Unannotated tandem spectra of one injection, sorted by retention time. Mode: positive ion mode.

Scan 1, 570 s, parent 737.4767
#MZ	I
737.472	100
575.423	6
308.144	5
734.420	5
218.155	4
290.129	4
409.248	3
280.154	3
734.513	3
184.073	3
306.137	3
121.104	3
466.022	3
735.477	3
110.077	3
261.122	3
219.063	2
173.132	2

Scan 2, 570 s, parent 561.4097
#MZ	I
561.412	100
449.281	29
211.059	18
450.298	16
362.120	16
558.444	12
185.126	12
559.401	12
498.441	11
515.333	11
458.295	8
357.172	8
460.084	7
392.973	7
543.486	6
450.494	6
365.731	6
406.097	4

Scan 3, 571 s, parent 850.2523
#MZ	I
355.072	100
299.061	56
371.097	49
217.105	41
429.089	28
359.025	25
341.017	23
356.069	22
430.090	20
223.061	19
847.556	19
848.570	17
373.101	16
445.124	16
357.071	16
503.104	15
355.119	15
358.990	15

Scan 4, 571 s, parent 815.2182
#MZ	I
355.070	100
356.068	40
285.008	34
281.051	32
147.072	26
239.100	26
813.607	25
416.039	23
341.012	22
415.024	21
167.056	18
181.111	18
225.056	17
149.043	16
149.061	15
299.061	15
264.980	14
286.010	14

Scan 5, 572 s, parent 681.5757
#MZ	I
282.282	100
666.635	64
264.126	64
264.274	37
262.104	35
300.289	22
679.474	14
667.629	13
280.115	12
181.088	11
234.114	11
121.107	11
192.141	11
252.273	10
297.272	10
509.251	10
301.296	9
265.126	9

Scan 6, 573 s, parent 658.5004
#MZ	I
658.503	100
546.376	25
434.254	10
656.486	10
547.379	9
544.360	6
432.236	3
545.366	2
549.331	2
435.247	1
227.087	1
283.285	1
416.235	1
225.061	1
370.228	1
547.289	1
546.294	1
307.120	1

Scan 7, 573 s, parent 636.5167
#MZ	I
264.122	100
265.124	30
190.122	28
192.137	26
262.107	14
236.128	14
218.115	10
163.113	10
193.141	7
219.119	7
165.126	7
191.127	7
220.093	7
150.091	6
220.132	6
208.133	6
168.100	4
216.102	4

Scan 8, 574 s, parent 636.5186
#MZ	I
264.122	100
192.137	33
236.127	19
190.122	17
218.117	12
265.125	12
150.090	12
163.110	9
165.127	8
282.133	6
220.099	5
246.114	5
168.101	4

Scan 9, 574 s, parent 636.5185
#MZ	I
264.122	100
236.125	17
190.123	15
192.138	14
265.127	13
163.112	11
218.116	10
150.091	8
266.134	4
165.124	3
107.046	3
191.126	3

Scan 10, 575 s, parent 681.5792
#MZ	I
264.124	100
282.279	84
300.296	59
666.630	41
264.272	31
679.464	27
384.384	24
131.037	18
265.252	16
190.126	16
282.131	15
163.001	14
648.601	14
253.138	13
667.627	13
167.036	13
213.165	13
246.113	13

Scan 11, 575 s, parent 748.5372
#MZ	I
748.537	100
689.507	68
666.534	55
688.516	54
576.382	23
296.184	22
744.543	19
554.395	17
667.533	16
312.143	14
690.529	14
210.085	14
746.537	13
688.328	12
312.217	11
537.385	11
745.357	11
577.433	11

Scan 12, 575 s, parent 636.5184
#MZ	I
264.122	100
190.122	28
236.131	19
218.117	17
192.138	17
150.090	12
262.106	11
163.109	7
282.134	7
265.123	6
164.110	5
633.466	5
234.110	5
235.091	5
237.124	5
246.109	4
131.087	4
119.086	4

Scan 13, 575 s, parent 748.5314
#MZ	I
748.538	100
688.512	77
666.533	32
689.523	29
228.089	25
182.085	19
211.060	15
576.396	14
746.533	14
577.462	13
378.195	10
137.100	9
575.488	9
176.099	9
312.217	9
667.528	9
286.146	8
187.077	8

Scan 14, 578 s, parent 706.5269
#MZ	I
706.524	100
550.414	22
594.403	21
548.386	11
177.088	10
436.263	10
184.071	9
288.117	9
337.209	9
336.218	9
372.248	8
408.207	7
494.358	7
216.137	7
242.123	7
704.978	6
324.145	6
448.336	6

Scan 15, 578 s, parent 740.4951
#MZ	I
575.424	100
740.500	72
737.541	45
576.431	39
738.501	37
682.495	31
737.472	30
599.500	27
220.139	26
323.156	25
308.154	25
429.096	24
736.485	23
517.453	23
298.068	22
125.115	22
293.062	22
177.092	21

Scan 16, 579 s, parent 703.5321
#MZ	I
177.087	100
265.177	39
337.234	33
193.118	27
594.408	12
338.253	8
425.323	8
603.543	8
184.073	7
426.327	7
280.153	6
334.198	6
439.301	6
336.215	6
178.090	6
364.205	5
306.129	5
335.719	5

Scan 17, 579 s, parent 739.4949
#MZ	I
739.487	100
575.429	56
576.422	42
341.019	38
295.083	22
277.069	21
575.506	18
283.125	17
280.171	17
245.229	17
302.209	17
309.160	16
396.203	16
591.305	16
292.136	16
474.292	16
413.046	15
655.015	15

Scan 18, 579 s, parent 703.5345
#MZ	I
177.088	100
337.232	38
265.176	35
193.119	21
338.235	12
178.089	8
425.322	6
550.413	5
249.143	4
98.097	4
409.283	4
193.090	4
701.622	3
595.433	3

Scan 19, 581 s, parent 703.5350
#MZ	I
177.087	100
265.175	33
193.120	31
337.234	30
184.073	22
425.319	16
594.400	11
281.207	10
178.088	9
209.146	9
431.103	9
550.411	8
299.070	8
407.662	7
251.146	7
380.200	7
438.286	7
408.197	7

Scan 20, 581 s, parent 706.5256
#MZ	I
706.527	100
177.089	59
594.403	57
265.178	50
337.230	46
178.088	27
604.464	24
184.097	20
595.412	20
193.119	18
266.175	18
262.153	16
165.089	16
448.342	15
288.087	14
184.073	14
218.115	14
564.501	13

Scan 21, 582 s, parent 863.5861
#MZ	I
863.585	100
861.582	20
435.286	18
859.611	17
247.094	16
367.177	16
803.555	14
477.287	13
608.442	13
447.358	13
293.105	12
420.202	12
695.499	12
312.109	12
248.109	12
188.116	11
276.092	11
420.246	11

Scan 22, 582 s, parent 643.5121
#MZ	I
177.087	100
193.119	54
337.233	40
497.375	14
338.240	9
178.091	7
194.120	7
498.384	5
353.263	4

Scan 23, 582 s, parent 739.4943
#MZ	I
739.491	100
249.078	4
575.422	4
309.136	4
286.229	4
623.378	4
702.449	4
701.417	3
305.118	3
247.099	3
246.148	3
393.254	3
183.091	3
570.377	3
266.109	3
335.210	3
408.786	3
349.224	3

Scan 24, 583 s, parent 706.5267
#MZ	I
706.524	100
594.393	70
595.402	28
438.279	22
372.175	15
250.149	14
262.140	14
267.193	13
266.265	13
178.084	12
390.245	11
265.196	11
135.114	11
279.190	11
298.128	11
237.219	11
401.254	10
392.284	10

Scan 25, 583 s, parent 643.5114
#MZ	I
177.088	100
193.119	49
337.234	39
497.384	15
194.119	7
178.090	6
353.266	5
338.237	4
498.380	3

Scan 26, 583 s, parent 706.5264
#MZ	I
706.522	100
594.399	52
363.206	16
650.451	15
482.274	13
595.413	13
703.436	11
362.200	11
173.146	10
247.243	10
265.181	10
333.177	9
622.030	9
306.131	9
390.258	9
178.089	9
246.143	9
191.102	8

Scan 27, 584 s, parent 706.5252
#MZ	I
706.523	100
594.399	53
595.411	20
220.132	15
306.134	15
484.300	15
265.176	13
334.127	13
482.265	12
319.203	12
397.370	11
436.282	11
214.125	11
362.218	10
448.261	10
306.293	10
350.337	10
259.087	10

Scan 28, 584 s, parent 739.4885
#MZ	I
739.489	100
701.432	20
624.389	13
575.421	12
291.121	12
576.445	11
737.464	11
281.236	11
567.342	11
624.437	10
174.093	10
255.207	10
414.232	9
135.120	8
737.503	8
621.511	8
676.494	8
623.403	8

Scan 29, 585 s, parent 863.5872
#MZ	I
863.579	100
861.562	29
311.116	19
293.101	18
692.470	14
803.584	12
802.561	12
803.555	11
298.201	11
263.096	10
423.304	10
111.120	9
100.082	9
249.110	8
241.187	8
859.603	8
406.076	8
804.565	8

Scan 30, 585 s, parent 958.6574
#MZ	I
958.664	100
406.178	22
956.644	18
676.359	16
564.242	16
621.291	16
431.400	13
135.113	13
397.177	12
559.365	12
388.173	11
725.384	11
480.254	11
677.381	11
838.605	11
343.162	10
163.109	10
563.243	10

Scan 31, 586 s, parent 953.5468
#MZ	I
563.222	100
619.301	53
731.417	49
676.354	29
564.229	26
675.356	22
732.418	22
620.293	22
163.107	20
731.364	16
471.246	15
527.286	13
205.123	12
415.174	9
563.105	9
565.241	8
767.362	8
297.081	8

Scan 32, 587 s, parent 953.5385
#MZ	I
563.239	100
619.291	61
620.310	42
564.231	42
675.353	41
676.360	29
149.062	28
731.418	28
563.192	25
163.109	20
415.181	18
231.105	12
219.097	10
416.168	10
309.124	10
528.305	10
353.179	9
569.302	9

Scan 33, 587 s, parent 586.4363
#MZ	I
474.311	100
418.252	37
475.314	29
530.367	22
531.373	14
586.429	10
362.183	8
419.251	7
282.166	5
558.023	5
476.321	4
324.196	4

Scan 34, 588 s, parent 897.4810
#MZ	I
563.230	100
675.359	53
619.301	45
163.111	34
564.237	32
620.301	25
676.357	23
415.173	15
219.174	10
711.294	10
565.237	10
621.314	9
417.188	9
731.415	8
563.177	8
159.079	7
164.119	7
730.295	6

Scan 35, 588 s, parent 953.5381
#MZ	I
563.237	100
619.305	83
564.233	52
675.359	38
731.442	30
415.184	24
677.371	23
676.360	20
149.059	18
163.116	18
732.438	16
620.298	16
471.250	13
164.116	11
107.052	10
729.305	10
621.311	10
526.312	9

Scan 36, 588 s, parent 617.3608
#MZ	I
219.173	100
351.124	29
220.176	15
475.187	14
551.283	13
540.005	12
333.119	12
336.118	9
335.070	8
289.120	8
291.229	7
398.985	7
334.116	7
249.025	6
188.152	6
287.946	6
475.986	5
614.604	5

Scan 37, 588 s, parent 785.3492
#MZ	I
563.221	100
619.280	70
219.173	41
564.235	38
457.193	24
107.050	22
201.087	20
565.232	18
178.130	18
163.115	17
161.130	17
335.284	17
288.006	16
275.196	15
249.115	15
149.055	14
271.234	14
620.287	13

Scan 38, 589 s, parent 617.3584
#MZ	I
219.176	100
539.998	32
220.176	25
333.115	23
351.128	16
475.184	15
558.022	13
203.138	12
393.959	9
477.989	9
617.362	8
221.183	7
533.271	6
219.117	6
233.065	6
335.120	6
259.167	6
161.088	6

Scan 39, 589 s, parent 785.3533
#MZ	I
563.215	100
107.050	42
564.234	40
184.073	31
163.112	28
619.275	24
125.095	22
565.240	20
783.176	19
393.266	17
569.301	17
620.277	16
150.163	16
415.183	16
172.128	15
215.093	14
205.116	14
625.378	13

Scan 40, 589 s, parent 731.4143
#MZ	I
163.113	100
731.424	56
729.603	29
149.062	28
563.214	25
415.188	22
589.573	20
570.338	18
427.277	17
107.059	17
149.123	16
97.098	16
592.564	16
317.209	15
453.223	15
250.178	14
569.308	13
564.208	13

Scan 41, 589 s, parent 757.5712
#MZ	I
757.565	100
223.060	33
267.088	26
285.096	26
281.050	25
371.113	22
355.066	21
268.001	20
265.066	17
266.078	15
617.577	15
255.167	14
331.206	14
335.229	13
418.997	13
683.697	12
197.080	12
319.129	12

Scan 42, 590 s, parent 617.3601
#MZ	I
219.173	100
351.121	30
540.001	18
333.122	18
220.182	12
415.985	10
203.148	9
335.103	7
558.026	7
336.128	7
475.183	7
535.186	6
163.112	6
157.097	6
291.118	6
233.183	5
579.365	5
346.229	5

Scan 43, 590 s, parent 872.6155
#MZ	I
872.622	100
870.595	8
137.148	8
319.188	7
589.959	7
288.157	6
700.475	6
274.142	6
651.473	6
813.612	6
180.074	5
380.169	5
756.562	5
812.633	5
870.635	5
279.240	5
361.146	5
679.478	5

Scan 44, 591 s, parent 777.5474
#MZ	I
777.552	100
775.523	22
221.077	22
285.099	20
267.082	18
717.530	13
664.432	7
432.313	7
775.464	6
666.401	6
718.529	6
249.079	6
189.156	5
265.066	5
268.086	5
397.255	5
663.394	5
774.516	5

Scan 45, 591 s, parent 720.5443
#MZ	I
720.540	100
452.298	58
564.432	22
609.410	15
453.304	13
610.406	12
392.270	11
410.295	11
280.156	11
621.474	11
478.280	10
234.149	10
394.110	10
565.417	9
608.409	8
234.178	8
463.199	8
240.077	8

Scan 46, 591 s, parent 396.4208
#MZ	I
396.415	100
130.157	33
284.305	19
177.125	18
341.361	13
245.829	13
283.224	11
340.350	10
271.941	10
113.961	10
197.200	10
379.311	7
266.761	4

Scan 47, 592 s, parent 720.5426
#MZ	I
720.537	100
608.420	50
452.297	26
496.287	26
436.279	15
609.419	13
392.277	12
278.137	10
497.265	10
548.412	9
262.147	8
372.262	8
660.502	8
146.092	8
564.418	8
324.150	8
234.147	7
189.145	7

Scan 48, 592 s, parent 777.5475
#MZ	I
777.550	100
775.532	44
267.089	22
221.075	15
249.075	13
715.517	11
335.267	11
285.097	10
323.151	10
123.951	9
663.414	9
717.525	9
605.399	8
265.080	8
606.401	7
305.170	6
493.386	6
286.093	6

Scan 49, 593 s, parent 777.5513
#MZ	I
777.543	100
775.529	47
221.082	30
249.071	24
268.090	21
267.085	18
563.369	11
663.412	10
285.096	10
193.089	8
223.097	8
453.292	8
204.063	7
605.402	7
341.013	7
553.288	7
573.435	7
282.278	7

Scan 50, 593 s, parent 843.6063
#MZ	I
843.606	100
563.221	67
619.294	60
564.219	54
784.588	40
249.111	30
219.176	26
277.165	24
783.560	21
565.228	17
352.320	17
148.080	17
163.109	17
359.175	17
107.046	16
323.162	16
761.593	15
675.348	15

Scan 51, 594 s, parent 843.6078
#MZ	I
843.600	100
783.600	29
563.205	16
107.049	15
323.163	15
107.065	12
189.003	12
163.110	12
731.485	12
621.298	12
175.013	11
620.284	11
458.176	11
649.499	11
381.240	10
761.586	10
415.293	10
841.247	10

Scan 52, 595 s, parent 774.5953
#MZ	I
511.354	100
774.594	90
267.085	84
219.171	53
512.366	37
555.416	28
293.191	22
772.574	21
249.077	16
715.529	16
513.360	16
555.449	15
717.522	15
299.060	14
221.080	12
294.197	12
249.054	12
250.075	12

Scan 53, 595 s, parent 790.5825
#MZ	I
790.580	100
787.583	26
376.186	18
488.297	17
506.388	16
341.188	16
678.441	15
305.148	15
260.124	15
211.103	14
744.241	14
221.083	14
786.557	14
263.235	14
151.105	14
310.132	13
357.068	13
576.385	13

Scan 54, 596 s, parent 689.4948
#MZ	I
689.494	100
577.370	25
465.244	11
579.377	6
578.380	5
607.970	4
234.157	4
411.371	4
353.132	4
303.027	3
240.065	3
633.435	3
472.769	3
252.127	3
239.052	3
313.271	3
333.214	3
687.123	3

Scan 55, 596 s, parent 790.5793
#MZ	I
790.582	100
787.594	24
679.452	15
219.167	10
355.072	10
729.516	8
411.240	8
677.420	8
508.389	7
436.302	7
577.459	7
675.459	7
351.208	7
508.308	7
339.282	7
179.144	6
349.208	6
755.704	6

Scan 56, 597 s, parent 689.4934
#MZ	I
689.495	100
577.369	38
578.376	13
465.242	12
579.386	6
421.243	5
466.241	5
353.126	4
521.308	4
577.282	4
339.300	3
265.271	3
239.055	3
447.225	3
179.101	2
686.430	2
601.531	2
531.230	2

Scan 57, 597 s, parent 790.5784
#MZ	I
790.579	100
787.590	16
786.584	16
675.452	10
679.452	8
618.426	7
678.458	7
731.540	7
307.167	6
333.209	6
548.408	5
788.598	5
178.073	4
281.097	4
397.277	4
352.234	4
376.168	4
674.476	4

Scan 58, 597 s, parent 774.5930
#MZ	I
772.570	100
774.591	54
511.349	50
391.277	45
355.067	33
392.279	32
555.403	30
219.174	30
285.094	29
267.089	26
771.603	25
554.386	22
512.349	21
772.747	20
180.117	19
556.416	18
468.383	17
519.368	17

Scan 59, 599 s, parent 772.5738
#MZ	I
772.565	100
335.215	47
391.279	44
184.074	25
322.213	23
207.138	16
468.372	14
293.177	14
336.225	14
426.274	13
111.041	13
392.291	12
194.134	11
715.503	11
393.288	11
335.311	10
222.161	10
520.375	10

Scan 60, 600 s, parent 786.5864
#MZ	I
786.584	100
784.567	11
674.464	10
562.331	6
184.072	5
675.449	4
672.451	4
544.332	3
618.451	3
783.647	2
784.978	2
680.601	2
677.464	2
339.157	2
676.463	2
563.341	2
423.338	2
562.377	2

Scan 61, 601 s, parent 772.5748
#MZ	I
772.572	100
335.220	73
391.283	58
207.135	29
195.101	17
219.139	13
184.088	12
341.018	12
150.066	11
322.209	11
392.286	11
511.361	11
323.226	10
185.023	9
221.088	9
513.377	9
249.147	9
191.103	9

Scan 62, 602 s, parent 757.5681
#MZ	I
757.572	100
432.246	9
515.382	8
645.447	8
431.251	5
646.445	5
689.483	4
561.390	4
433.235	3
533.329	3
184.075	3
516.378	3
403.268	3
601.518	3
646.389	3
691.504	3
190.044	3
115.071	2

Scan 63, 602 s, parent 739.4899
#MZ	I
739.485	100
391.259	10
393.260	9
392.259	8
457.338	4
117.955	3
335.275	3
377.077	3
736.656	3
652.550	3
466.251	3
540.419	3
237.115	3
542.417	3
736.527	3
410.267	3
524.408	3
737.608	3

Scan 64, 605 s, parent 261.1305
#MZ	I
261.130	100
229.937	18
162.101	14
174.120	12
210.878	10
202.867	10
173.117	9
185.102	9
204.110	8
206.091	7
170.989	6
184.100	6
111.075	6
149.080	5
218.155	5
232.857	4

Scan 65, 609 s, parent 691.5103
#MZ	I
691.501	100
689.501	68
579.386	22
577.349	17
580.383	15
359.286	13
575.533	12
601.276	11
175.116	11
468.283	11
249.038	11
322.237	10
217.112	10
415.173	10
279.029	9
521.382	9
459.398	8
344.965	8

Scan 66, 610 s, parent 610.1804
#MZ	I
355.069	100
299.063	39
239.093	39
266.999	38
281.049	35
400.993	28
221.082	24
356.073	24
149.045	23
357.067	20
285.011	19
268.004	17
300.060	14
167.047	14
222.087	11
225.042	11
489.059	11
344.978	11

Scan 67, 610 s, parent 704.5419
#MZ	I
322.167	100
190.122	97
286.147	87
592.412	85
704.545	84
304.152	80
434.290	78
245.117	65
350.162	62
323.163	60
325.195	55
546.411	52
462.291	49
463.289	45
416.281	42
368.177	41
233.189	40
263.133	39

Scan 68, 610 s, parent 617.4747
#MZ	I
540.003	100
558.009	29
615.605	26
265.143	22
339.026	21
371.960	21
300.277	20
110.981	19
317.212	19
287.009	18
427.173	16
360.230	15
331.945	15
336.121	14
557.482	14
602.035	14
615.146	14
615.573	14

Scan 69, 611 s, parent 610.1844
#MZ	I
355.072	100
299.063	45
239.094	45
356.070	40
281.050	33
221.083	29
285.012	27
167.054	25
400.984	24
267.000	22
149.043	21
357.072	19
282.052	16
240.095	13
415.037	12
286.012	9
222.084	9
268.995	9

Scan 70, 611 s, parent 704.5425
#MZ	I
322.164	100
286.142	97
434.285	92
704.542	81
304.155	75
245.117	47
462.288	47
435.288	44
190.119	30
263.125	20
350.167	20
463.289	20
416.277	18
261.185	17
646.492	16
350.108	15
276.157	14
305.157	14

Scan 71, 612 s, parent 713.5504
#MZ	I
433.312	100
713.545	52
671.407	37
434.310	24
672.433	19
686.951	19
433.233	18
700.303	18
280.269	18
298.279	16
695.543	16
176.076	16
675.644	16
170.080	14
401.230	14
615.516	14
331.170	13
537.043	13

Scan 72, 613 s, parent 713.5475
#MZ	I
433.310	100
713.547	34
434.312	24
117.960	13
115.963	11
435.323	11
591.274	11
150.044	10
236.153	10
281.269	10
520.371	10
513.444	9
618.000	9
251.257	9
711.664	9
173.127	9
280.261	9
274.040	8

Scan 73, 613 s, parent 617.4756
#MZ	I
617.476	100
539.996	36
558.034	26
393.979	25
615.571	23
337.180	21
416.246	21
292.931	18
219.173	18
544.196	18
614.108	18
230.940	17
289.946	17
263.086	17
573.348	16
245.936	15
372.958	15
353.130	15

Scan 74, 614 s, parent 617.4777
#MZ	I
617.480	100
558.010	29
455.973	23
615.151	19
229.914	19
420.138	19
582.444	19
338.177	18
374.028	18
539.990	18
557.449	18
232.922	17
227.997	17
269.007	17
204.136	16
558.044	15
259.184	15
393.229	14

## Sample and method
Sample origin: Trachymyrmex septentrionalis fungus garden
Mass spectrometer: maXis
Method: C18 UHPLC, maXis Q-TOF ESI
Material: fungus garden
Extract: DCM:MeOH 2:1
Data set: 20180213 NSF FGA metadata MassIVE
Repository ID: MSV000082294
